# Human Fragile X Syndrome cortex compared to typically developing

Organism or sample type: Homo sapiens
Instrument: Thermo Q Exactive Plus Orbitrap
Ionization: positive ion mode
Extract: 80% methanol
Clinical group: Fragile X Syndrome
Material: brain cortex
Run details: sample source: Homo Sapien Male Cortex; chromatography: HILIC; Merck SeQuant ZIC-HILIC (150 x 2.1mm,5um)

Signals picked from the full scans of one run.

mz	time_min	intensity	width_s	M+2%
74.097	0.27	7.4e6	19	-
144.982	0.27	4.1e6	19	-
146.980	0.27	1.8e6	19	-
104.107	0.27	1.7e6	10	-
171.113	0.27	1.6e6	9	-
158.096	0.41	4.7e6	22	-
104.107	0.41	1.5e6	9	-
88.076	0.46	4.0e6	29	-
123.055	0.49	1.6e6	10	-
171.113	0.49	1.5e6	7	-
74.097	0.58	5.0e6	9	-
155.154	0.58	2.1e6	15	-
74.097	0.66	8.0e6	9	-
144.982	0.66	5.4e6	6	-
171.113	0.73	1.4e6	16	-
88.076	0.80	3.7e6	25	-
155.154	0.90	3.2e6	19	-
158.096	0.93	8.7e6	20	1
114.066	0.93	7.1e6	48	-
144.982	0.93	6.1e6	15	-
215.154	0.93	2.5e6	10	-
157.079	0.93	2.3e6	9	4
149.023	0.93	1.6e6	229	-
172.112	0.93	1.1e6	6	-
118.086	1.12	7.0e6	54	-
144.982	1.14	3.9e6	9	43
104.107	1.14	2.5e6	7	-
86.097	1.14	1.1e6	35	-
74.097	1.17	4.8e6	28	-
171.113	1.19	1.6e6	12	-
88.076	1.22	3.6e6	36	-
123.055	1.27	1.7e6	41	-
130.159	1.34	9.5e6	44	-
171.113	1.39	2.6e6	49	-
790.559	1.44	2.8e6	13	12
627.535	1.44	1.4e6	10	13
836.543	1.44	1.1e6	10	-
663.453	1.44	9.7e5	13	11
144.982	1.56	7.7e6	9	46
731.606	1.58	8.7e5	25	14
657.235	1.61	5.2e6	12	8
393.286	1.61	3.8e6	25	3
376.259	1.61	2.9e6	25	4
274.092	1.63	2.5e6	20	-
449.348	1.63	8.5e5	32	-
366.139	1.68	4.9e6	22	-
933.508	1.70	1.4e6	14	-
919.493	1.70	8.3e5	13	-
258.243	1.73	2.6e6	22	-
583.324	1.73	1.1e6	29	-
570.283	1.73	9.9e5	22	8
522.355	1.73	8.0e5	29	-
158.097	1.75	4.4e6	7	-
497.343	1.75	1.4e6	25	-
292.202	1.80	7.4e5	16	-
496.340	1.82	5.4e6	25	-
331.205	1.82	1.7e6	12	-
255.159	1.82	9.9e5	10	-
113.060	1.82	6.8e5	22	-
233.117	1.87	3.5e6	9	-
251.128	1.87	3.0e6	9	-
163.112	1.87	1.4e6	15	-
204.105	1.90	2.7e6	7	4
290.269	1.90	2.1e6	17	-
123.081	1.92	1.3e6	15	-
354.127	1.94	2.6e6	12	4
414.148	1.94	1.4e6	12	-
303.174	1.94	7.5e5	9	-
226.180	1.97	8.8e6	9	-
244.191	1.97	3.2e6	9	11
279.170	1.97	1.4e6	10	-
305.153	1.97	1.1e6	7	-
198.185	1.97	6.9e5	9	-
132.102	1.99	7.0e5	12	-
657.235	2.02	3.8e6	7	8
245.186	2.02	2.9e6	9	-
370.122	2.02	2.6e6	9	4
156.138	2.02	1.5e6	15	-
292.103	2.02	1.2e6	9	-
344.228	2.02	9.5e5	7	-
274.092	2.04	3.1e6	7	-
283.175	2.04	1.6e6	6	-
212.165	2.04	1.3e6	7	-
300.202	2.04	1.1e6	6	-
265.155	2.04	1.1e6	7	-
263.143	2.04	8.2e5	7	-
446.260	2.04	7.9e5	6	-
231.170	2.06	4.2e6	6	-
275.142	2.06	2.9e6	6	-
239.149	2.06	2.6e6	6	-
199.108	2.06	2.2e6	7	5
238.107	2.06	1.8e6	6	-
198.149	2.06	1.6e6	6	-
120.081	2.06	1.3e6	9	-
402.233	2.06	1.2e6	6	-
358.207	2.06	1.1e6	4	-
204.123	2.06	1.0e6	6	-
220.060	2.06	8.9e5	6	-
243.134	2.06	8.6e5	7	-
185.129	2.09	1.5e7	19	-
126.092	2.09	3.4e6	20	-
125.108	2.09	1.2e6	20	-
249.127	2.09	7.9e5	19	-
195.123	2.19	1.2e6	22	-
212.095	2.21	1.7e7	49	-
118.087	2.21	7.4e6	26	-
144.982	2.21	3.4e6	6	-
171.113	2.21	2.6e6	7	-
155.154	2.21	2.4e6	7	-
157.079	2.21	2.3e6	9	6
215.154	2.21	2.1e6	6	-
146.980	2.21	1.5e6	6	-
104.107	2.21	1.1e6	6	-
185.111	2.21	9.3e5	9	-
214.091	2.21	7.9e5	45	-
113.108	2.23	1.6e6	15	-
144.982	2.35	6.1e6	4	-
146.980	2.35	2.8e6	4	-
215.154	2.35	1.7e6	6	-
104.107	2.35	1.6e6	6	-
279.093	2.35	8.8e5	6	-
103.956	2.35	8.4e5	4	-
124.043	2.35	7.1e5	20	-
265.118	2.38	3.0e6	62	-
114.092	2.38	2.1e6	23	-
113.108	2.38	1.7e6	7	-
144.982	2.45	6.6e6	6	-
100.076	2.45	3.5e6	9	-
146.980	2.45	2.7e6	6	-
139.123	2.45	8.8e5	22	-
152.071	2.47	7.9e7	19	-
110.060	2.47	4.2e6	19	-
83.061	2.47	8.2e5	6	-
118.086	2.55	7.2e6	9	-
192.069	2.60	1.2e6	56	-
104.071	2.60	1.0e6	20	-
114.092	2.60	7.8e5	40	-
100.076	2.62	4.9e6	16	-
158.096	2.62	3.8e6	25	-
88.076	2.62	3.6e6	20	-
113.108	2.62	1.7e6	16	-
183.113	2.62	9.5e5	36	-
74.097	2.64	5.0e6	30	-
86.097	2.64	1.1e6	6	-
146.980	2.69	2.4e6	16	-
155.154	2.72	2.5e6	17	-
215.154	2.72	1.6e6	17	-
111.092	2.72	1.3e6	25	-
74.072	2.72	7.5e5	6	-
144.982	2.74	5.1e6	16	-
144.066	2.76	1.2e6	55	-
104.071	2.76	8.2e5	25	-
143.082	2.79	2.4e6	22	-
153.066	2.89	8.9e6	9	-
123.050	2.91	1.2e6	20	-
144.982	2.93	5.7e6	6	-
157.079	2.93	2.6e6	9	-
127.087	2.93	1.1e6	23	-
113.108	2.96	1.7e6	10	-
153.066	3.01	1.7e7	7	-
123.060	3.01	1.7e6	22	-
123.059	3.01	1.4e6	17	-
124.052	3.03	1.9e6	20	-
123.055	3.05	2.6e8	20	-
136.039	3.05	4.9e6	23	-
190.050	3.05	2.3e6	40	-
80.050	3.05	1.9e6	16	-
154.050	3.08	9.2e5	26	-
136.039	3.10	4.5e6	9	-
123.061	3.10	1.1e6	17	-
246.170	3.13	1.6e6	55	-
139.123	3.13	9.3e5	39	-
284.331	3.17	7.5e5	91	-
86.061	3.20	1.0e6	30	-
144.982	3.22	7.2e6	4	-
146.980	3.22	3.1e6	4	-
153.066	3.25	3.2e7	20	1
250.093	3.25	4.5e6	20	-
128.082	3.25	2.6e6	10	-
113.108	3.25	1.9e6	26	-
148.043	3.29	1.5e6	22	-
150.058	3.29	1.3e6	32	-
104.071	3.29	1.1e6	16	4
74.097	3.32	4.4e6	27	-
232.027	3.37	1.8e6	19	-
132.048	3.39	7.9e5	22	-
116.071	3.41	1.4e6	33	-
148.043	3.41	1.2e6	10	6
128.082	3.44	6.6e6	12	-
151.062	3.44	1.5e6	10	-
118.086	3.46	8.7e6	80	-
231.055	3.49	2.7e6	20	4
128.082	3.51	6.4e6	10	-
144.982	3.58	4.6e6	6	45
154.061	3.58	1.6e6	28	-
112.051	3.58	9.7e5	29	-
171.149	3.61	6.7e6	61	-
151.061	3.61	2.4e6	10	-
142.086	3.70	2.0e6	29	2
145.061	3.70	9.4e5	20	-
